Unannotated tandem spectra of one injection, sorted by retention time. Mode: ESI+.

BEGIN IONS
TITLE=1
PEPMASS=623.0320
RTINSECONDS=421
331.945 11
393.962 19
413.970 12
455.983 16
475.989 19
477.985 32
540.003 91
541.007 11
558.015 27
623.031 100
END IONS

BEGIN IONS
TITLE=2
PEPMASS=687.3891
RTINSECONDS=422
323.185 26
339.183 53
355.177 100
356.184 30
357.194 46
369.157 32
369.194 22
371.176 40
685.407 88
687.395 86
END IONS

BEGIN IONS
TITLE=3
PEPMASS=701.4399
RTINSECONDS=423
323.189 3
339.184 3
353.165 2
355.179 6
369.157 3
371.179 3
387.201 2
669.414 4
699.394 4
701.440 100
END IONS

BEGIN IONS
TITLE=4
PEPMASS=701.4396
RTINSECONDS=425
339.147 10
355.176 12
355.215 22
356.218 8
369.194 8
371.176 8
385.190 11
387.210 8
699.387 15
701.439 100
END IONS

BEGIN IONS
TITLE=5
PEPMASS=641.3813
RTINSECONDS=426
143.059 14
323.185 19
338.175 27
339.182 27
341.196 27
342.195 12
520.506 17
639.370 19
639.406 25
641.385 100
END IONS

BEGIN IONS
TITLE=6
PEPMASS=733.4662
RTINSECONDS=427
371.174 1
387.165 1
415.206 1
550.285 1
688.383 1
701.439 3
702.438 2
720.428 3
731.413 4
733.467 100
END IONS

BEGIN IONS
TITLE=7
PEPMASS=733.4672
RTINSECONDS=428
339.182 1
403.203 2
688.393 1
701.445 3
702.438 2
703.420 2
720.427 3
721.424 1
731.421 3
733.468 100
END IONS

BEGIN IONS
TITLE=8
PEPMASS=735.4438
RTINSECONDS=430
339.185 6
401.183 7
403.200 6
417.217 6
419.195 9
673.396 6
701.423 8
732.410 9
733.466 100
735.450 73
END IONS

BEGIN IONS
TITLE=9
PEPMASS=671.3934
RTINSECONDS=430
325.129 28
327.182 21
339.182 93
353.163 36
354.168 40
355.178 78
356.187 46
357.193 32
669.378 49
671.394 100
END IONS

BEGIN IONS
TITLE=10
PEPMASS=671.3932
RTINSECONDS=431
339.146 23
339.182 100
340.187 24
353.164 26
354.168 56
355.178 89
356.182 36
357.192 40
669.375 63
671.395 83
END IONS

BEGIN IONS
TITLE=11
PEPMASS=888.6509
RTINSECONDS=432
104.076 46
184.054 30
340.188 5
482.356 28
483.361 9
510.390 27
511.391 9
544.317 6
870.636 8
888.650 100
END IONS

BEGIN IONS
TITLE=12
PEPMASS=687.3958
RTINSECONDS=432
323.186 19
329.198 41
339.182 30
353.162 30
355.177 34
357.196 11
369.193 17
371.176 23
684.394 13
685.406 100
END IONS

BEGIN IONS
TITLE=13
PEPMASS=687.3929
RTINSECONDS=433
327.182 10
329.197 24
338.171 11
339.184 30
353.161 16
355.177 32
357.198 19
371.177 12
371.205 11
685.406 100
END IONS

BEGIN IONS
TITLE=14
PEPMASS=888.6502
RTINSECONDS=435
104.076 45
184.051 20
482.354 27
483.364 6
510.386 34
511.399 7
520.505 12
544.316 6
870.636 8
888.653 100
END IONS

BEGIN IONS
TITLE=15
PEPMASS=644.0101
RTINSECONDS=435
119.060 28
264.250 28
280.247 32
339.181 72
341.199 39
502.497 56
520.505 41
641.380 100
642.394 41
644.006 45
END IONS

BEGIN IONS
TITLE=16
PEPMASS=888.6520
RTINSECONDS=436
104.076 61
184.052 26
482.358 38
483.358 11
510.387 22
511.388 14
520.506 11
572.336 6
870.638 10
888.651 100
END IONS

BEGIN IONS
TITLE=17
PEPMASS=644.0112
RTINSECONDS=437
264.255 10
325.202 10
339.181 11
341.202 17
343.176 16
502.492 27
520.501 14
641.379 100
642.384 58
644.014 10
END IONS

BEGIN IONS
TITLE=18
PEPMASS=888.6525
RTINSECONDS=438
104.076 44
184.051 19
482.354 33
483.360 8
510.391 33
511.391 10
520.499 7
521.510 6
870.645 8
888.649 100
END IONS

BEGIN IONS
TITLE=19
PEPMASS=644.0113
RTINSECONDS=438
159.054 13
177.070 15
264.251 20
299.188 17
339.182 21
500.482 14
502.494 15
597.399 24
641.381 100
642.391 66
END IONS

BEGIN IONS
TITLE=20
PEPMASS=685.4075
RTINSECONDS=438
323.185 15
329.202 7
354.170 9
355.177 17
363.243 6
371.176 11
371.206 10
653.383 8
683.397 12
685.407 100
END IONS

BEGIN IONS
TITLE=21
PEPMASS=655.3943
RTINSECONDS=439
202.075 9
338.176 29
339.179 42
340.191 20
341.196 25
342.199 12
355.179 65
356.184 14
653.382 49
655.396 100
END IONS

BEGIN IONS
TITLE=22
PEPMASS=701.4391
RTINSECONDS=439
323.186 1
339.186 2
353.161 2
355.180 3
385.188 2
387.207 1
669.417 4
670.424 3
699.406 2
701.439 100
END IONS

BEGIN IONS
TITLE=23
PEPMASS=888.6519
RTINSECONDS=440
104.077 30
184.052 26
482.355 25
483.350 6
510.391 22
511.399 12
518.490 6
521.510 8
870.643 7
888.652 100
END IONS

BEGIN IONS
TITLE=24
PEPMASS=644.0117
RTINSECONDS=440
149.069 21
283.157 16
338.174 15
339.180 21
520.504 28
597.390 25
615.410 18
641.383 100
642.384 63
644.005 14
END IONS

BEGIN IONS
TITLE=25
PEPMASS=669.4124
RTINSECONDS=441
323.187 100
324.193 37
338.173 34
339.182 42
340.184 13
353.162 14
353.197 56
354.208 46
355.180 53
356.189 21
END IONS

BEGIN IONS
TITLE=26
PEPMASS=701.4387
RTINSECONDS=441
107.056 3
339.181 4
353.165 3
355.177 5
356.187 3
371.175 3
384.178 4
385.192 6
699.396 4
701.440 100
END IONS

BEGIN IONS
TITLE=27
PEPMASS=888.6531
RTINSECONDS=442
104.076 31
184.051 15
464.349 6
482.356 36
483.360 8
510.388 27
511.389 5
520.502 6
870.641 9
888.652 100
END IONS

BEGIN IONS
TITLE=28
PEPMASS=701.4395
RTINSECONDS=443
339.183 1
355.176 2
369.161 1
383.174 1
385.188 2
387.204 2
669.411 4
670.412 1
699.408 2
701.441 100
END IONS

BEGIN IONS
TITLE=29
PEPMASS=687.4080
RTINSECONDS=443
287.111 8
323.185 17
339.183 12
353.163 13
354.172 11
355.181 21
357.189 9
369.192 8
371.176 14
685.407 100
END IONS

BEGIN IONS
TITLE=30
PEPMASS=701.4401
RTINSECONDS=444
323.186 4
355.179 5
355.216 2
356.184 3
369.157 2
371.172 3
385.190 4
669.406 2
699.389 3
701.440 100
END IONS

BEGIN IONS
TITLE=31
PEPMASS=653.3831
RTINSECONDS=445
175.088 5
337.167 100
338.173 45
339.182 95
340.186 21
341.194 7
355.179 19
356.181 8
651.374 11
653.385 28
END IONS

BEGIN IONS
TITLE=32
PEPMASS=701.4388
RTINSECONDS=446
323.188 12
339.185 15
354.206 8
355.214 100
356.219 28
385.228 11
386.234 30
387.235 8
699.386 11
701.442 87
END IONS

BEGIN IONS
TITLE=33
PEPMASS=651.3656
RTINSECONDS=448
123.054 2
149.071 4
299.185 2
331.223 3
337.166 100
338.170 29
339.180 13
355.178 8
649.415 2
651.370 13
END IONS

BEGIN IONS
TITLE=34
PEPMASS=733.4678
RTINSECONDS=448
339.187 14
340.188 10
341.185 9
355.177 9
357.189 9
385.188 16
399.203 14
701.429 13
731.452 52
733.462 100
END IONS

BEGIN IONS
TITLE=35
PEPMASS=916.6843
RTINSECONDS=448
104.076 46
184.054 19
337.165 9
492.380 9
510.390 47
511.394 13
548.545 14
898.667 15
914.678 9
916.684 100
END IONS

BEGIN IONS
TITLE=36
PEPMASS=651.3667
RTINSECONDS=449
331.218 5
337.167 100
338.172 37
339.180 10
355.177 7
651.369 9
END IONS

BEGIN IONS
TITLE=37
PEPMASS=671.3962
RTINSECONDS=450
323.186 87
339.182 100
340.188 23
353.163 35
353.196 29
354.205 21
355.179 29
355.211 19
669.378 25
671.396 36
END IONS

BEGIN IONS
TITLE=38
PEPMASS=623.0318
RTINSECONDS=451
393.963 19
413.970 11
415.966 11
455.982 17
475.991 17
477.986 32
540.004 82
541.005 9
558.015 28
623.032 100
END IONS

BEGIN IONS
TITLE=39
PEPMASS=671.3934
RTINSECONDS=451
323.186 100
324.192 18
339.184 31
353.161 21
353.198 47
354.169 24
354.203 26
355.178 38
669.409 38
671.399 48
END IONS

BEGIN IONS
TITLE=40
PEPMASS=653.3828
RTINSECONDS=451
147.090 11
337.167 64
338.173 79
339.184 58
340.185 12
341.195 17
355.178 94
356.184 26
651.373 11
653.381 100
END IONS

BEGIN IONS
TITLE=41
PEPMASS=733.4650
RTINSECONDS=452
331.211 5
339.182 9
355.180 7
357.188 6
371.178 6
387.171 6
415.203 5
701.438 10
731.438 17
733.465 100
END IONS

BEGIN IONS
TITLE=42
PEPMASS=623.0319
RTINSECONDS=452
393.962 19
413.970 13
415.965 12
455.983 17
475.990 18
477.985 34
540.004 89
541.006 10
558.015 28
623.032 100
END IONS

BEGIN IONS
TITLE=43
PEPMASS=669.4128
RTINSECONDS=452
323.187 100
324.191 22
338.175 17
339.183 31
353.198 51
354.170 19
354.205 40
355.179 11
355.213 14
667.399 11
END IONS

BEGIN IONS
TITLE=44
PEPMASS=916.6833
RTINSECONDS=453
104.078 40
184.050 12
368.043 8
510.390 46
511.391 14
548.534 11
549.536 7
572.349 11
898.674 10
916.687 100
END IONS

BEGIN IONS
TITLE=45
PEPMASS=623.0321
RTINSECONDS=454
393.963 18
413.970 11
415.967 11
455.983 15
475.990 17
477.986 31
540.004 81
541.007 9
558.015 24
623.032 100
END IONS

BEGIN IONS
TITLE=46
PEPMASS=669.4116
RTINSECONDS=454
323.187 100
324.191 29
338.174 11
339.181 18
353.163 11
353.199 26
354.206 33
355.182 13
355.208 13
669.406 13
END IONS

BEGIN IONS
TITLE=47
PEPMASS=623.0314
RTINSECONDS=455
331.943 10
393.963 19
413.971 13
415.966 11
455.982 17
475.989 18
477.986 33
540.004 81
558.015 28
623.032 100
END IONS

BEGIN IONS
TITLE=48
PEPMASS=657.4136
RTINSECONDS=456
243.120 15
283.154 22
339.181 24
340.188 26
341.196 17
355.177 70
356.182 21
357.195 17
655.397 100
657.410 26
END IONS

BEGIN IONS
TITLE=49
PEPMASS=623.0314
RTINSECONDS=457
331.943 11
393.964 24
413.970 13
415.966 12
455.983 17
475.989 22
477.986 38
540.004 94
558.015 30
623.032 100
END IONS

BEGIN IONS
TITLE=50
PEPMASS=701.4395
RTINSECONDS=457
323.185 1
339.180 2
355.179 2
355.212 1
356.179 1
371.175 1
669.418 4
670.414 1
699.380 1
701.441 100
END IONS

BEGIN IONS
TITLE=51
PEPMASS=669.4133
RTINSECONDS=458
322.181 8
323.187 100
324.191 25
339.181 8
353.163 18
354.170 7
354.207 21
355.177 7
355.211 6
669.413 40
END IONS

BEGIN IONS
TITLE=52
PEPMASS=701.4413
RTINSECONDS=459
339.185 1
353.165 1
355.176 1
669.412 2
670.415 1
699.407 1
701.441 100
END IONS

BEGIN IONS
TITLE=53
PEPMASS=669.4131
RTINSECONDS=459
322.180 8
323.187 100
324.191 23
338.173 10
339.182 19
353.162 35
353.198 32
354.167 11
354.205 28
669.414 22
END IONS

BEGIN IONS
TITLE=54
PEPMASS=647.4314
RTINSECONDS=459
149.071 35
239.161 32
241.140 58
259.154 61
263.164 36
281.176 86
299.187 68
597.390 100
598.393 59
647.432 41
END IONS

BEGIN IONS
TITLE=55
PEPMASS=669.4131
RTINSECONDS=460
186.080 9
323.187 100
324.191 25
338.175 14
339.182 29
353.163 30
353.199 49
354.168 9
354.206 42
355.212 11
END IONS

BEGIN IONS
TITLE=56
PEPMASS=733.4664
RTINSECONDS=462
341.198 2
355.183 2
357.186 2
415.195 2
416.213 2
701.443 10
702.443 3
703.455 2
731.454 9
733.467 100
END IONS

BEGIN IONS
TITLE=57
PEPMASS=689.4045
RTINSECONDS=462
323.185 10
329.161 14
331.219 11
355.179 100
356.181 28
371.178 9
373.190 10
686.406 9
687.400 27
687.420 29
END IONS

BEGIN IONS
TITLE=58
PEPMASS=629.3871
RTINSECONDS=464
177.067 27
211.128 23
215.125 27
237.147 23
255.158 28
269.176 24
279.160 36
297.173 84
315.185 100
316.188 25
END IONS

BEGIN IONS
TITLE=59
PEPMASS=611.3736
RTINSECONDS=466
109.070 18
119.056 16
177.069 15
200.931 16
241.106 21
251.164 18
269.176 20
279.162 18
297.172 100
298.175 25
END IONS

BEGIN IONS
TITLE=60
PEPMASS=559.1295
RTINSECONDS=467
286.999 1
299.048 1
357.060 1
559.130 100
END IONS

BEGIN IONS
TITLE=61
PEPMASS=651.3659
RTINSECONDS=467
107.055 3
133.075 3
149.072 4
165.067 5
337.167 100
338.171 28
339.183 8
355.177 13
648.436 5
651.367 5
END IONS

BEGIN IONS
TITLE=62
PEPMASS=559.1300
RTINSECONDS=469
138.008 3
226.941 3
292.865 3
356.068 2
559.130 100
END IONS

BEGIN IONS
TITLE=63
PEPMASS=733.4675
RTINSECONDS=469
301.200 7
356.184 8
371.178 6
371.215 6
417.218 6
701.438 13
702.446 7
731.388 6
731.443 21
733.468 100
END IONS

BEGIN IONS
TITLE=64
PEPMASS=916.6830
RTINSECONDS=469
104.076 56
184.052 24
510.389 55
511.391 24
530.531 8
531.539 6
548.538 12
572.348 14
587.550 7
916.685 100
END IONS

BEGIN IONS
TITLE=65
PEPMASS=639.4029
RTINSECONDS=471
309.171 4
323.187 44
324.194 100
325.197 21
338.174 26
339.183 48
340.186 12
356.186 8
357.198 4
639.401 37
END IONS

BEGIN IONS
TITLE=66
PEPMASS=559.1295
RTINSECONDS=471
238.928 4
559.129 100
END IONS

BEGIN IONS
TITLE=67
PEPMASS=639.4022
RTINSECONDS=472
323.186 54
324.194 100
325.198 26
326.203 4
338.175 28
339.184 48
340.183 9
356.187 8
637.385 9
639.402 27
END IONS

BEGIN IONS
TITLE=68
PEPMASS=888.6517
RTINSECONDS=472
104.076 50
184.052 24
185.051 5
482.357 36
483.356 7
510.388 26
511.394 9
520.513 6
870.640 10
888.650 100
END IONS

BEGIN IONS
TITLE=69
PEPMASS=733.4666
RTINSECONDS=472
111.051 2
128.927 2
353.164 2
355.178 4
356.189 2
370.157 2
399.208 5
701.433 6
731.448 14
733.467 100
END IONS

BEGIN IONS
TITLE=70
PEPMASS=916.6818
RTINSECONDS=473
104.076 37
105.080 8
184.053 23
510.391 49
511.397 17
548.540 18
549.540 8
572.348 7
898.678 8
916.684 100
END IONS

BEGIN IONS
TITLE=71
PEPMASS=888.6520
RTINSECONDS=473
104.076 56
184.053 26
482.357 39
483.359 7
510.388 35
511.389 7
520.509 9
870.637 8
871.645 9
888.650 100
END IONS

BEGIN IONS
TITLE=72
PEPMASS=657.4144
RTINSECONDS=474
313.165 9
323.187 8
339.182 100
340.188 44
341.194 19
342.201 11
355.178 18
357.193 24
655.395 44
657.410 25
END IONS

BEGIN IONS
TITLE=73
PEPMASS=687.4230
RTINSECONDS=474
323.188 2
329.162 2
339.174 3
340.187 3
355.178 9
371.178 3
373.188 2
655.387 2
685.404 17
687.424 100
END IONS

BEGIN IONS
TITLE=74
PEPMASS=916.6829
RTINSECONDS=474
104.076 56
105.081 7
184.051 28
368.041 6
510.389 68
511.390 30
548.532 11
549.548 8
899.693 8
916.683 100
END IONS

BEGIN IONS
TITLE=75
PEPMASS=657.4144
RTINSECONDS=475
311.150 6
323.187 8
325.168 6
339.183 100
340.189 52
341.196 23
357.193 24
654.383 8
655.397 24
657.414 7
END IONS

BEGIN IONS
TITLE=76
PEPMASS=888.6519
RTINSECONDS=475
104.076 61
184.053 18
464.345 5
482.357 35
510.389 21
511.391 11
520.503 11
870.645 9
871.634 4
888.650 100
END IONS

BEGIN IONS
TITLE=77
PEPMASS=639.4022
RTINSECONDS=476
186.080 7
323.188 37
324.195 100
325.198 27
338.174 38
339.181 54
340.186 8
356.184 7
637.380 7
639.405 23
END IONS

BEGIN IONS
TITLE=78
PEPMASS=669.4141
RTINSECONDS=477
186.081 3
322.178 7
323.187 100
324.191 23
325.193 3
339.181 3
353.199 4
354.206 20
355.211 6
669.416 4
END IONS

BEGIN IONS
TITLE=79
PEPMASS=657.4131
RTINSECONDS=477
311.151 24
311.185 11
339.184 100
340.188 65
341.194 34
355.176 14
357.194 44
654.382 17
655.400 36
657.413 17
END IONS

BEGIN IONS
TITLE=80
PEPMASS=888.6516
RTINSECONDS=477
104.077 49
184.052 27
482.353 27
483.362 7
510.393 21
511.397 7
520.497 7
572.344 6
871.647 6
888.653 100
END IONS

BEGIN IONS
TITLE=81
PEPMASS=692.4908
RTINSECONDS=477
175.091 13
189.108 15
300.196 38
301.203 11
331.214 100
332.217 21
337.169 13
355.178 13
689.436 49
690.428 16
END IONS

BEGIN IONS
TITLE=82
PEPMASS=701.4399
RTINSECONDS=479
226.931 1
340.186 1
355.177 6
369.190 2
386.191 1
387.209 2
669.421 13
670.420 4
699.427 12
701.441 100
END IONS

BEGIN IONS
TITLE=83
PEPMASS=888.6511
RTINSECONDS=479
104.076 35
184.052 26
482.356 27
483.359 6
510.390 35
511.394 9
520.504 8
572.348 6
871.642 8
888.651 100
END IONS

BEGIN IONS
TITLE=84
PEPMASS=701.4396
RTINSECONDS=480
226.932 2
339.186 3
354.206 2
355.212 2
369.195 3
387.204 2
669.413 4
670.412 2
699.424 16
701.442 100
END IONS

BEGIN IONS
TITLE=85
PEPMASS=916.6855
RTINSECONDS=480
104.076 45
184.053 22
350.031 6
510.387 57
511.396 12
548.540 14
572.351 7
898.670 14
899.675 6
916.684 100
END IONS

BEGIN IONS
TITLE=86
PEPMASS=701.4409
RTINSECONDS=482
331.218 1
369.193 2
385.190 2
387.206 1
637.382 1
669.413 6
670.418 4
671.424 1
699.427 7
701.440 100
END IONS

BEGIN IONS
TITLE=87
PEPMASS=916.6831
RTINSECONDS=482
104.078 47
184.050 14
492.377 10
510.390 46
511.395 15
530.527 7
548.539 9
898.673 7
899.683 6
916.682 100
END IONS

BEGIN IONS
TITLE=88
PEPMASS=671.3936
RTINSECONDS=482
202.041 14
323.186 45
324.199 17
339.184 27
354.172 21
354.202 16
355.178 13
355.212 11
668.403 15
669.413 100
END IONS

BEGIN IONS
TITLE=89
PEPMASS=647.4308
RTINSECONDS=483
121.070 46
133.076 64
163.090 48
259.154 47
264.252 49
299.188 44
343.218 43
502.492 60
520.504 75
647.433 100
END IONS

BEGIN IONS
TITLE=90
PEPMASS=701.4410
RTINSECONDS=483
338.174 1
355.180 1
356.183 1
385.193 1
387.203 1
637.380 1
669.413 7
670.415 4
699.424 5
701.441 100
END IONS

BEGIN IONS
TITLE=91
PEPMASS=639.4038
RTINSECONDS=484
149.108 5
173.108 5
323.187 35
324.194 100
325.201 18
338.173 18
339.185 26
356.187 12
637.385 7
639.403 90
END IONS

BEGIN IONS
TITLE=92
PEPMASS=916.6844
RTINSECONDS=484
104.077 45
105.078 5
184.052 30
510.387 55
511.394 23
548.541 16
572.344 9
898.680 11
899.686 6
916.684 100
END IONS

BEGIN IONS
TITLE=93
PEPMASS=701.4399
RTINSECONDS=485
339.186 2
355.182 3
369.195 4
385.216 2
386.199 2
669.374 2
669.415 6
670.419 5
699.429 11
701.441 100
END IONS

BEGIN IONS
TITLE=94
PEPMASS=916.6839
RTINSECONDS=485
104.077 41
105.078 5
184.051 17
340.192 5
492.374 7
510.389 57
511.391 14
530.530 6
548.530 7
916.685 100
END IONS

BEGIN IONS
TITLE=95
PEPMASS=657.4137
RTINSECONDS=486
313.166 14
323.187 12
339.184 100
340.190 37
341.196 22
355.178 18
357.192 25
654.391 10
655.395 17
657.423 15
END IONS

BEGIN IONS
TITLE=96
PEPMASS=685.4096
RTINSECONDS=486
338.175 3
339.185 4
356.184 3
385.236 3
639.369 3
653.382 15
654.394 5
655.372 3
683.405 3
685.410 100
END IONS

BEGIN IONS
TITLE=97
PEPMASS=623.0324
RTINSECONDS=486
393.963 17
413.970 11
415.965 9
455.982 14
475.989 17
477.986 32
540.003 78
541.007 8
558.015 23
623.032 100
END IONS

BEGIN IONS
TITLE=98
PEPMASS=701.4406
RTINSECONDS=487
339.177 1
355.178 1
385.191 1
385.221 1
637.403 1
669.417 6
670.416 3
671.419 1
699.429 3
701.441 100
END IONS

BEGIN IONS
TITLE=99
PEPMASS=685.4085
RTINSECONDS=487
339.150 4
369.152 4
385.220 3
639.371 6
653.378 10
654.386 7
655.383 3
670.386 4
683.405 4
685.410 100
END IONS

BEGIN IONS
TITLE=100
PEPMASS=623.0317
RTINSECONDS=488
393.963 19
413.969 11
415.964 11
455.982 16
475.989 17
477.985 31
540.004 85
541.006 9
558.015 28
623.032 100
END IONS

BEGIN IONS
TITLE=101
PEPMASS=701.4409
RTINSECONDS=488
339.181 1
637.389 1
669.415 6
670.416 3
671.427 1
699.425 1
701.441 100
END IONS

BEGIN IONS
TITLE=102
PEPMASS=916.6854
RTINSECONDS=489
104.076 33
105.079 4
184.053 21
510.390 42
511.392 16
530.530 8
548.539 7
572.349 6
898.684 9
916.683 100
END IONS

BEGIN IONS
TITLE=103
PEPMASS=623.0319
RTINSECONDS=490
393.963 19
413.970 12
415.966 14
455.981 15
475.990 20
477.985 31
540.004 84
541.006 10
558.016 27
623.032 100
END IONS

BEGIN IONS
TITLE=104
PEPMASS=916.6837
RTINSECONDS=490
104.077 43
184.052 22
368.041 9
492.378 7
510.386 42
511.395 20
548.541 9
572.342 11
898.678 6
916.685 100
END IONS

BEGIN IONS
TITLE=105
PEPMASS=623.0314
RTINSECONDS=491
393.963 19
413.970 13
415.966 13
455.983 17
475.990 21
477.985 35
540.003 88
541.005 12
558.016 29
623.031 100
END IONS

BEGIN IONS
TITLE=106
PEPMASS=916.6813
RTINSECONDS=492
104.077 40
184.054 26
510.387 62
511.398 17
548.535 17
549.538 7
898.678 11
899.679 9
914.659 5
916.681 100
END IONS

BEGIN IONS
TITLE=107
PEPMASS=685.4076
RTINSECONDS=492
355.178 4
356.186 6
469.229 5
639.367 7
653.384 9
654.381 5
655.382 6
670.383 8
683.388 7
685.406 100
END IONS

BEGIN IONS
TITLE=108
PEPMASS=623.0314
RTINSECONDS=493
331.943 10
393.963 19
413.970 12
415.965 10
455.982 16
475.989 17
477.986 33
540.004 80
558.015 26
623.031 100
END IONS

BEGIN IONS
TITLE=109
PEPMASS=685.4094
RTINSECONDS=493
313.204 2
323.192 4
337.167 3
355.176 3
356.176 3
653.377 11
654.390 5
655.392 4
683.376 4
685.407 100
END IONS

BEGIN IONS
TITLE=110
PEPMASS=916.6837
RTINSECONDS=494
104.076 52
184.052 17
368.040 11
492.377 11
510.389 60
511.392 27
548.536 10
572.347 13
914.643 6
916.683 100
END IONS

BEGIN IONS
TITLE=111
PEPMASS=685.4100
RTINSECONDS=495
173.070 3
207.093 3
333.196 3
355.186 4
356.187 4
653.384 12
654.393 6
683.388 6
683.443 4
685.408 100
END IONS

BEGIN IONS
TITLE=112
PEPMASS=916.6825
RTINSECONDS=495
104.076 50
184.052 18
185.055 7
492.374 10
510.386 46
511.392 13
530.526 5
572.348 12
898.672 6
916.681 100
END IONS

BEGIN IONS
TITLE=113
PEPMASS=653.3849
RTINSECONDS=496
159.055 7
184.867 15
200.934 9
339.181 16
340.189 18
341.196 7
355.174 18
650.357 28
651.362 8
653.378 100
END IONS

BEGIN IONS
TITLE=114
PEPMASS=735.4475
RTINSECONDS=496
217.066 7
356.185 36
357.190 11
371.210 53
372.217 7
387.204 27
388.208 9
401.224 14
403.236 6
735.450 100
END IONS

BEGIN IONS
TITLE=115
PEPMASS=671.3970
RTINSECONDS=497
193.099 28
323.189 11
324.196 24
338.177 10
354.203 11
355.175 12
356.187 100
357.190 54
669.407 26
671.391 29
END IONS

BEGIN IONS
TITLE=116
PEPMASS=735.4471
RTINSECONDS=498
217.065 11
356.187 40
357.191 28
371.211 62
372.214 10
387.208 31
388.211 10
401.221 12
403.237 8
735.448 100
END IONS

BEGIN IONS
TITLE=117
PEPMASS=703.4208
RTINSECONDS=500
217.104 8
339.182 50
340.188 13
355.175 7
356.188 84
357.191 24
385.226 10
386.234 11
701.440 90
703.420 100
END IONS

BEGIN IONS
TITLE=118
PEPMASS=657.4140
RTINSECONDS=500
296.198 4
339.183 100
340.185 22
341.196 4
355.176 4
357.193 13
358.199 5
654.387 5
655.396 10
657.413 5
END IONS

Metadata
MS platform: maXis
Sample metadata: extract: dichloromethane-methanol (1:1); method: C18 reverse phase, ESI positive, maXis; run type: standard
Title: Sarcophyton coral samples from Palau
